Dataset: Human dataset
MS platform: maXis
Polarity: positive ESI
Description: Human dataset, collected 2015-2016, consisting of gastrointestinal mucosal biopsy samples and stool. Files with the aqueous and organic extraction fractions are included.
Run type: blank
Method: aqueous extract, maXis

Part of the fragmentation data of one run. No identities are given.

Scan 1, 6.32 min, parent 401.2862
over 60%: 401.285. 5 to 25%: 115.963, 117.959, 393.966, 375.958, 331.951, 247.935, 131.975, 119.954, 274.932.

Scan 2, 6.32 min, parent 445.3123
over 60%: 445.311. 5 to 25%: 343.829, 443.334. up to 5%: 381.092, 281.115, 418.713, 149.136, 170.995, 206.076, 266.246.

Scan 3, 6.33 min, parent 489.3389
over 60%: 489.339. 5 to 25%: 321.096, 431.223, 89.059, 194.945, 284.933, 161.046, 182.954, 456.396, 135.084.

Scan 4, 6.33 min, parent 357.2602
over 60%: 357.260. 5 to 25%: 355.180, 116.049, 131.963, 252.087, 115.964, 333.230, 162.974, 215.150, 90.900.

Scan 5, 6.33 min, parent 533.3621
over 60%: 533.363. 5 to 25%: 245.771, 355.706, 272.001, 226.902, 372.910, 143.001, 482.811, 243.886, 391.044.

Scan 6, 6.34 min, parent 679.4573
over 60%: 679.458. up to 5%: 677.376, 235.037, 490.789, 181.093, 336.876, 125.952, 153.930, 158.967, 178.088.

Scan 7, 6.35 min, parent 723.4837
over 60%: 723.486. 5 to 25%: 363.190, 591.404, 721.470, 231.906, 303.153, 509.167, 254.124, 463.742, 557.253.

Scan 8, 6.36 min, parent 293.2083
over 60%: 115.964. 25 to 60%: 117.959, 229.955, 119.954, 247.964. 5 to 25%: 208.881, 211.942, 267.070, 225.900, 167.018.

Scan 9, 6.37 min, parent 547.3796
over 60%: 547.380. up to 5%: 381.157, 270.842, 386.892, 213.033, 360.222, 370.148, 441.955, 251.992, 463.134.

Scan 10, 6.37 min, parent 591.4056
over 60%: 591.405. up to 5%: 589.398, 275.055, 93.073, 203.144, 383.179, 255.142, 309.170, 141.032, 333.960.

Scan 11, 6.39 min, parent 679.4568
over 60%: 679.456. 5 to 25%: 622.032, 395.261, 156.187, 677.427, 158.967, 517.738, 570.815, 103.038, 651.600.

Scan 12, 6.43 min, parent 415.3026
over 60%: 415.302. up to 5%: 227.876, 147.116, 180.892, 207.101, 177.979, 312.194, 161.049, 307.807, 283.265.

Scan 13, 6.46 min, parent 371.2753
over 60%: 371.275. 5 to 25%: 119.088, 190.121, 325.183, 255.088, 140.027, 273.101, 160.980, 281.141, 174.995.

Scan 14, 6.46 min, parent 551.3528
over 60%: 551.352. 5 to 25%: 548.384, 549.391, 410.703, 121.072, 352.948, 441.132, 253.215, 302.922, 373.740.

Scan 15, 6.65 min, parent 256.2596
over 60%: 256.260. 5 to 25%: 189.001, 233.896, 192.871, 228.887, 235.880, 130.997, 128.982, 115.960, 199.002.

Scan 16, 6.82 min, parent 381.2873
over 60%: 214.248, 338.330, 381.288. 25 to 60%: 143.140, 168.931, 219.038, 170.192, 165.168, 156.139, 142.998.

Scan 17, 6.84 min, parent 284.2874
over 60%: 284.287. 25 to 60%: 192.868, 215.883. 5 to 25%: 134.095, 233.893, 115.960, 230.866, 210.878, 235.888, 202.863.

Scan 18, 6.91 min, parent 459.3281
over 60%: 459.329. 5 to 25%: 292.084, 293.099, 133.105, 277.102, 191.007, 261.066, 191.183, 311.197, 399.723.

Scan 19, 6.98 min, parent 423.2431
over 60%: 174.985, 184.982, 170.991, 158.992, 173.007, 185.004. 25 to 60%: 189.002, 181.045, 199.022, 359.198.

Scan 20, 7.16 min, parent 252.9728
over 60%: 115.964, 117.960. 25 to 60%: 190.871, 119.955. 5 to 25%: 200.871, 208.879, 199.867, 143.008, 113.056, 116.968.

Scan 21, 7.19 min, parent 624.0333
over 60%: 622.029. 5 to 25%: 540.006, 477.989, 558.017. up to 5%: 475.994, 393.969, 455.986, 413.976, 624.030, 415.974.

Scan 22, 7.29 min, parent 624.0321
over 60%: 622.029. 5 to 25%: 540.004, 477.987. up to 5%: 558.013, 475.991, 393.970, 624.035, 541.009, 415.971, 455.985.

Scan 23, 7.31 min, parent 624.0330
over 60%: 622.029. 5 to 25%: 540.005, 477.988, 558.015. up to 5%: 624.031, 393.971, 541.006, 475.992, 415.971, 455.987.

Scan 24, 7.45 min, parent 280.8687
over 60%: 208.883, 190.872, 200.866. 25 to 60%: 218.867, 231.898, 228.863, 236.876, 149.023. 5 to 25%: 213.889, 199.869.

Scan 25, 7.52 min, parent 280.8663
over 60%: 208.883, 190.872, 149.023. 25 to 60%: 200.868, 231.899, 226.896, 218.866, 188.876, 236.880, 213.888.

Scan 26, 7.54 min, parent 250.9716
over 60%: 115.959. 25 to 60%: 133.968. 5 to 25%: 131.977, 113.961, 150.068, 137.078, 48.005, 132.974, 203.878, 190.934.

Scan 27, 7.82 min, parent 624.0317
over 60%: 622.029. 5 to 25%: 540.005. up to 5%: 477.987, 558.016, 393.969, 475.991, 455.986, 624.033, 415.972.

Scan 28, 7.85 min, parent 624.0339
over 60%: 622.029. 5 to 25%: 540.005, 477.988. up to 5%: 558.013, 393.970, 475.993, 455.986, 624.031, 413.976.

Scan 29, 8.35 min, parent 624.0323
over 60%: 622.028. 5 to 25%: 540.005. up to 5%: 477.988, 558.014, 475.991, 393.970, 455.986, 624.031.

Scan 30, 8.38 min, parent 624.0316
over 60%: 622.029. 5 to 25%: 540.005. up to 5%: 477.989, 558.014, 393.970, 455.987, 475.993, 624.031.

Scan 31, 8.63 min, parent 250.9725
over 60%: 115.959. 25 to 60%: 133.970. 5 to 25%: 113.963, 117.957, 177.912, 167.914, 114.960, 116.964, 247.966, 182.957.

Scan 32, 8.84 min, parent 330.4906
over 60%: 208.884, 226.891, 172.861. 25 to 60%: 190.871, 246.862, 264.872, 200.867, 282.879. 5 to 25%: 201.866, 202.873.

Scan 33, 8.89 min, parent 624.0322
over 60%: 622.029. 5 to 25%: 540.005. up to 5%: 477.987, 558.016, 393.970, 475.992, 624.031, 455.985.

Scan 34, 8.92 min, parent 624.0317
over 60%: 622.029. 5 to 25%: 540.004, 477.988. up to 5%: 558.015, 393.970, 475.992, 455.985, 413.976, 415.970.

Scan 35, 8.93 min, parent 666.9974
over 60%: 622.026. 5 to 25%: 623.027, 540.004, 558.012, 624.033. up to 5%: 393.973, 475.992, 373.968, 415.981, 455.987.

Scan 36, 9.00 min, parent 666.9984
over 60%: 622.026. 5 to 25%: 623.028, 540.005, 558.015, 624.042, 393.961. up to 5%: 311.942, 413.974, 475.995, 534.787.

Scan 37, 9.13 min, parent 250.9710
over 60%: 115.958. 5 to 25%: 133.967, 133.913, 113.964, 117.958, 116.995, 152.947, 168.063, 219.882, 208.890.

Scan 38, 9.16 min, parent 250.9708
over 60%: 115.959. 25 to 60%: 133.969. 5 to 25%: 188.966, 156.893, 247.016, 113.964, 167.914, 201.025, 150.987, 186.955.

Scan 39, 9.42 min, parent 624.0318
over 60%: 622.029. 5 to 25%: 540.005, 477.988. up to 5%: 558.015, 393.969, 475.992, 455.984, 624.030, 331.952.

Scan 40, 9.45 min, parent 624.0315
over 60%: 622.029. 5 to 25%: 540.004. up to 5%: 477.988, 558.015, 475.991, 393.969, 455.986, 331.953.

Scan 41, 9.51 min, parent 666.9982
over 60%: 622.027. 5 to 25%: 623.030, 558.007, 540.008, 622.087, 93.017, 152.928, 426.879, 550.171, 182.041.

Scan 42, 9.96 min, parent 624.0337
over 60%: 622.029. 5 to 25%: 540.004, 477.988. up to 5%: 558.015, 475.992, 393.970, 624.031, 331.953, 413.975.

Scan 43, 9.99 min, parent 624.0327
over 60%: 622.029. 5 to 25%: 540.005, 477.988. up to 5%: 558.014, 393.969, 475.993, 455.986, 624.032, 413.976, 415.971.

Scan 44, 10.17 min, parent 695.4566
over 60%: 695.456. 5 to 25%: 158.962, 233.036, 142.130, 97.060, 642.500, 398.183, 383.176, 232.127, 310.160.

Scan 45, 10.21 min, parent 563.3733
over 60%: 563.376. 5 to 25%: 497.798, 170.943, 384.121, 455.306, 91.958, 234.922, 317.180, 190.094, 268.942.

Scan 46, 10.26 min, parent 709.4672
over 60%: 709.470. 5 to 25%: 544.151, 576.023, 240.169, 203.139, 547.894, 579.702, 685.041, 121.086, 257.178.

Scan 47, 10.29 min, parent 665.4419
over 60%: 665.440, 622.026. 25 to 60%: 623.028. 5 to 25%: 622.080, 329.222, 172.875, 279.099, 410.284, 131.078, 414.316.

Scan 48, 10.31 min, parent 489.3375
over 60%: 489.339. up to 5%: 147.119, 364.764, 373.333, 283.791, 403.715, 187.110, 327.015, 257.870, 287.934.

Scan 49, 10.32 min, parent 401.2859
over 60%: 401.287. 5 to 25%: 117.958, 115.962, 283.261, 331.954, 284.263, 373.963, 311.947, 131.976, 229.920.

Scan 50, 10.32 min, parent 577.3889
over 60%: 577.389. 5 to 25%: 339.882, 159.032, 400.125, 121.101, 381.888, 326.835, 473.804, 500.707, 315.963.

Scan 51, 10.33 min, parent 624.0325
over 60%: 622.029. 5 to 25%: 540.005, 477.989, 558.016. up to 5%: 393.970, 624.031, 475.992, 415.972, 455.986, 413.976.

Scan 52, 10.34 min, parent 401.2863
over 60%: 401.286. 25 to 60%: 115.962. 5 to 25%: 373.963, 117.960, 114.962, 131.974, 119.955, 395.961, 133.970, 245.939.

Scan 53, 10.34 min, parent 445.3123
over 60%: 445.311. 5 to 25%: 344.729, 153.898, 245.089, 339.790, 271.153, 195.906, 180.123, 205.947, 277.123.

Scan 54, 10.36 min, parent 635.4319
over 60%: 635.433. up to 5%: 374.713, 369.181, 633.344, 301.145, 366.292, 398.758, 427.217, 146.091, 309.964.

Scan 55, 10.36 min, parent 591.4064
over 60%: 591.406. up to 5%: 425.179, 539.791, 331.118, 453.780, 262.088, 538.679, 176.989, 117.107, 463.828.

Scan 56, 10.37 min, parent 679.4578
over 60%: 679.455. 5 to 25%: 504.366, 677.440, 619.784, 440.540, 573.735. up to 5%: 677.370, 435.893, 131.117, 622.034.

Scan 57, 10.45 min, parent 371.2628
over 60%: 371.263. 5 to 25%: 283.253, 171.026, 249.956, 156.026, 294.795, 197.039, 147.095, 175.002, 121.991.

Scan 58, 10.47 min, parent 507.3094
over 60%: 507.308. 5 to 25%: 505.341, 164.995, 504.337, 127.972, 376.703, 126.057, 318.778, 347.142, 126.024.

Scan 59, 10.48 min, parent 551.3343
over 60%: 551.334. 25 to 60%: 277.203, 149.018. 5 to 25%: 548.291, 266.945, 379.064, 381.153, 195.035, 211.086, 359.207.

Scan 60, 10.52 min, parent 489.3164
over 60%: 489.320, 321.131. 5 to 25%: 487.350, 322.133, 323.132, 381.687, 487.313, 190.775, 384.695, 321.244.

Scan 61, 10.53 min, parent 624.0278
over 60%: 622.023. 5 to 25%: 540.000, 477.984. up to 5%: 558.009, 393.966, 475.988, 624.024, 455.982, 541.001, 413.972.

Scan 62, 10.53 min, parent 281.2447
over 60%: 149.021. 25 to 60%: 190.870, 151.027. 5 to 25%: 121.027, 200.865, 189.874, 218.867, 207.885, 208.881, 150.024.

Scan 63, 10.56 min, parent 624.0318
over 60%: 622.029. 5 to 25%: 540.005, 477.988. up to 5%: 558.016, 393.969, 475.993, 624.031, 413.976, 455.988, 415.971.

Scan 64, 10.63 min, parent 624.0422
over 60%: 622.039. 5 to 25%: 540.014, 477.996. up to 5%: 558.025, 476.001, 393.976, 455.992, 624.039, 415.977, 331.959.

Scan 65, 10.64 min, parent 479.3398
over 60%: 479.341. 5 to 25%: 321.134, 337.035, 309.091, 199.209, 241.123, 265.952, 477.227, 335.267, 219.217.

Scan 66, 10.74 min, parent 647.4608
over 60%: 647.460. 5 to 25%: 644.898, 566.402, 312.172, 328.076, 142.943, 266.964, 282.276, 396.891, 644.474.

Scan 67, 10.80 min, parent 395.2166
over 60%: 174.987, 189.001. 25 to 60%: 184.982, 170.993, 158.991, 313.160, 185.008, 142.997, 199.022, 130.998.

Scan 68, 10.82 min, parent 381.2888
over 60%: 214.246, 381.292. 25 to 60%: 139.108, 303.299, 163.088, 128.104, 137.006, 187.996, 214.014, 267.163.

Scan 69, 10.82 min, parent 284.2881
over 60%: 284.287. 25 to 60%: 233.896, 210.877, 217.878, 134.092, 192.869, 282.215, 228.887. 5 to 25%: 215.889, 194.864.

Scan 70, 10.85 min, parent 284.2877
over 60%: 284.287. 25 to 60%: 228.891, 210.878, 220.864, 192.866, 233.894, 215.882. 5 to 25%: 238.871, 282.218, 116.970.

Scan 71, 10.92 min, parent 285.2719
over 60%: 210.876, 233.893, 220.864, 192.869. 25 to 60%: 251.902, 212.876, 115.960, 126.966, 215.884, 228.889.

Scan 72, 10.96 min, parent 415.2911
over 60%: 415.293. 25 to 60%: 413.308. 5 to 25%: 249.068, 249.122, 336.208, 291.097, 149.019, 205.187, 181.105, 286.036.

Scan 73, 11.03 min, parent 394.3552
over 60%: 394.356. 5 to 25%: 134.099, 322.257. up to 5%: 323.270, 185.012, 199.025, 143.008, 349.247, 324.273, 167.044.

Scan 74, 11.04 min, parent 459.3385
over 60%: 459.338. 25 to 60%: 293.107. 5 to 25%: 457.371, 334.190, 156.079, 349.835, 260.106, 133.942, 215.897, 229.042.

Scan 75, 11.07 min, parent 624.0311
over 60%: 622.029. 5 to 25%: 540.004, 477.988, 558.014. up to 5%: 475.995, 393.971, 455.987, 413.976, 415.971, 624.030.

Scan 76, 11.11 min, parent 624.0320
over 60%: 622.029. 5 to 25%: 540.006. up to 5%: 477.988, 558.015, 455.986, 415.970, 393.969, 475.992, 413.977, 624.033.

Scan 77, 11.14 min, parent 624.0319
over 60%: 622.029. 5 to 25%: 540.004, 477.988. up to 5%: 393.970, 558.016, 475.991, 624.035, 415.974, 455.987, 331.954.

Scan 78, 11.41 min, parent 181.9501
over 60%: 97.968. 25 to 60%: 113.962, 141.958. 5 to 25%: 116.971, 139.963, 118.943, 117.946, 141.000, 98.967, 174.985.

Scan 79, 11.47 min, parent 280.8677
over 60%: 208.882, 190.871, 200.868, 218.867. 25 to 60%: 213.886, 228.863, 231.899, 149.022, 172.860. 5 to 25%: 174.877.

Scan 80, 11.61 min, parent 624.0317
over 60%: 622.029. 5 to 25%: 540.005, 477.987. up to 5%: 558.015, 475.992, 393.969, 455.987, 413.976, 624.032, 331.953.

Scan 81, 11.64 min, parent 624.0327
over 60%: 622.028. 5 to 25%: 540.006. up to 5%: 477.989, 558.016, 393.969, 455.986, 475.992, 624.030, 413.976.

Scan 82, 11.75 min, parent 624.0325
over 60%: 622.029. 5 to 25%: 540.005, 477.987. up to 5%: 558.016, 393.970, 475.992, 624.032, 455.986, 413.976.

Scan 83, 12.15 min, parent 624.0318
over 60%: 622.029. 5 to 25%: 540.006, 477.988. up to 5%: 558.013, 393.970, 475.992, 455.985, 624.032.

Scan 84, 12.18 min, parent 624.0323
over 60%: 622.029. 5 to 25%: 540.005, 477.988. up to 5%: 558.016, 393.970, 475.991, 455.986, 624.033.

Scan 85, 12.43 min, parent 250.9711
over 60%: 115.958, 133.969. 25 to 60%: 114.960. 5 to 25%: 226.956, 117.958, 99.986, 180.900, 186.935, 198.928, 171.906.

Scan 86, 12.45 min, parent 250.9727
over 60%: 115.958. 5 to 25%: 114.961, 167.922, 170.958, 185.925, 133.969, 149.904, 204.939, 205.936, 103.925.

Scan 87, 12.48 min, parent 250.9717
over 60%: 115.958. 5 to 25%: 133.969, 117.958, 203.942, 185.930, 226.953, 131.976, 152.941, 159.946, 170.914.

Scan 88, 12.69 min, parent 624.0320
over 60%: 622.029. 5 to 25%: 540.005. up to 5%: 477.988, 558.015, 475.991, 393.969, 455.986, 624.030.

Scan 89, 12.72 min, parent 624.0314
over 60%: 622.029. 5 to 25%: 540.005, 477.987. up to 5%: 558.015, 393.970, 475.992, 455.986, 413.975, 624.031, 331.952.

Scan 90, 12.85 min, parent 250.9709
over 60%: 115.959. 25 to 60%: 133.970. 5 to 25%: 113.968, 116.958, 186.898, 114.964, 169.921, 149.059, 160.920, 212.879.

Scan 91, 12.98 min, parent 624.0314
over 60%: 622.029. 5 to 25%: 540.005. up to 5%: 477.987, 558.014, 475.992, 393.969, 624.033, 455.985, 415.970.

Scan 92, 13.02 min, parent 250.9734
over 60%: 115.959. 25 to 60%: 133.969. 5 to 25%: 116.961, 168.925, 114.960, 111.976, 143.925, 113.962, 81.995, 133.998.

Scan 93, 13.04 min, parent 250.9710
over 60%: 115.959. 25 to 60%: 133.969. 5 to 25%: 114.963, 113.962, 171.984, 141.955, 211.908, 200.124, 167.911, 134.972.

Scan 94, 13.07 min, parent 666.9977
over 60%: 622.027. 5 to 25%: 623.028, 540.004, 602.018. up to 5%: 558.016, 622.140, 533.312, 455.984, 555.930, 517.951.

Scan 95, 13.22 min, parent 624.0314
over 60%: 622.029. 5 to 25%: 540.005. up to 5%: 477.988, 558.015, 475.992, 393.970, 455.986, 624.032.

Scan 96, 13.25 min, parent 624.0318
over 60%: 622.029. 5 to 25%: 540.004, 558.014, 477.987. up to 5%: 393.969, 475.991, 455.986, 413.975.

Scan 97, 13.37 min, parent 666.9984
over 60%: 622.029. 5 to 25%: 623.023, 540.008, 558.007, 638.977, 477.994, 602.017, 248.935, 458.237, 562.827.

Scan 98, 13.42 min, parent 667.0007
over 60%: 622.027. 5 to 25%: 623.032, 477.984, 558.005, 540.003, 520.000, 624.021, 456.762, 475.989, 339.845.

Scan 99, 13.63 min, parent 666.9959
over 60%: 622.030. 5 to 25%: 558.011, 623.036, 540.005, 292.020, 192.942, 322.827, 132.990, 133.082, 447.102.

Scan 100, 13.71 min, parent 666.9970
over 60%: 622.026. 25 to 60%: 623.032. 5 to 25%: 602.020, 540.000, 133.084, 336.154, 552.763, 296.199, 365.919, 454.823.

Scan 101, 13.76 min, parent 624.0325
over 60%: 622.029. 5 to 25%: 540.005, 477.988. up to 5%: 558.016, 475.992, 455.986, 393.970, 624.033, 415.970, 413.976.

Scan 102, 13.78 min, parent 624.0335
over 60%: 622.029. 5 to 25%: 540.005, 477.989. up to 5%: 558.015, 393.969, 475.991, 624.031, 413.977, 455.987, 541.005.

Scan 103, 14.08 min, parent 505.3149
over 60%: 337.128. 25 to 60%: 338.128, 287.143. 5 to 25%: 339.132, 259.155, 325.809, 333.783, 173.019, 260.992, 409.910.

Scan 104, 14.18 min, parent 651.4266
over 60%: 651.425. 5 to 25%: 621.532, 357.256, 358.806, 127.104, 472.996, 593.781, 512.064, 649.112, 273.943.

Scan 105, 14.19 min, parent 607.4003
over 60%: 607.401. 5 to 25%: 605.380, 139.090, 204.959, 458.718, 545.041, 440.265, 360.042, 253.026, 423.163.

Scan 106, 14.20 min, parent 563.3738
over 60%: 563.374. 5 to 25%: 335.122, 359.993, 285.884, 212.900, 270.996, 339.757, 328.116, 334.155, 481.271.

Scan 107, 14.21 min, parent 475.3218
over 60%: 475.324. 5 to 25%: 331.162, 210.119, 253.019, 338.217, 140.111. up to 5%: 309.102, 333.191, 133.934, 171.998.

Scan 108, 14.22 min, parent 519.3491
over 60%: 519.346. 5 to 25%: 144.078, 351.848, 106.068, 336.031, 238.884, 267.799, 349.860, 183.038, 277.799.

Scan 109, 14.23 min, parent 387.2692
over 60%: 387.272. 5 to 25%: 215.898, 167.209, 221.042, 233.902, 280.925, 323.120, 114.094, 189.883, 194.069.

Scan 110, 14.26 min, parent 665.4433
over 60%: 665.441. 5 to 25%: 622.032. up to 5%: 562.748, 415.195, 207.064, 356.186, 440.820, 418.889, 537.803, 315.197.

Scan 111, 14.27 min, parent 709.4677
over 60%: 709.470. 5 to 25%: 707.442, 375.368, 177.119, 461.733, 430.894, 568.662, 227.121, 566.299, 124.079.

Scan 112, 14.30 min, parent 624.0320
over 60%: 622.029. 5 to 25%: 540.004, 477.987. up to 5%: 558.016, 393.971, 475.992, 624.031, 455.986, 413.977.

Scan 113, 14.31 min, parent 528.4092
over 60%: 526.342, 525.340. 5 to 25%: 248.885, 229.217, 311.299, 466.667, 389.944, 525.233, 93.129, 355.744.

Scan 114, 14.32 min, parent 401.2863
over 60%: 401.286. 25 to 60%: 115.962, 117.959. 5 to 25%: 206.971, 243.939, 247.935, 159.969, 246.923, 283.261, 316.975.

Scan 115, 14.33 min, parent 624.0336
over 60%: 622.029. 5 to 25%: 540.005, 477.988. up to 5%: 558.015, 455.986, 475.992, 393.970, 413.976, 331.952, 624.032.

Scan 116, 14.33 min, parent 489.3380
over 60%: 489.338. 5 to 25%: 321.088, 341.923, 163.147, 221.122, 351.822, 388.775, 403.736, 419.878, 398.029.

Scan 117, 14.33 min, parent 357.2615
over 60%: 357.262. 5 to 25%: 115.964, 313.210, 209.011, 62.883, 162.049, 339.296, 168.995, 176.133, 236.894.

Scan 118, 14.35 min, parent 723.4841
over 60%: 723.483. 5 to 25%: 133.087, 594.697, 509.002, 350.098, 512.227, 219.989, 185.041, 544.156, 224.159.
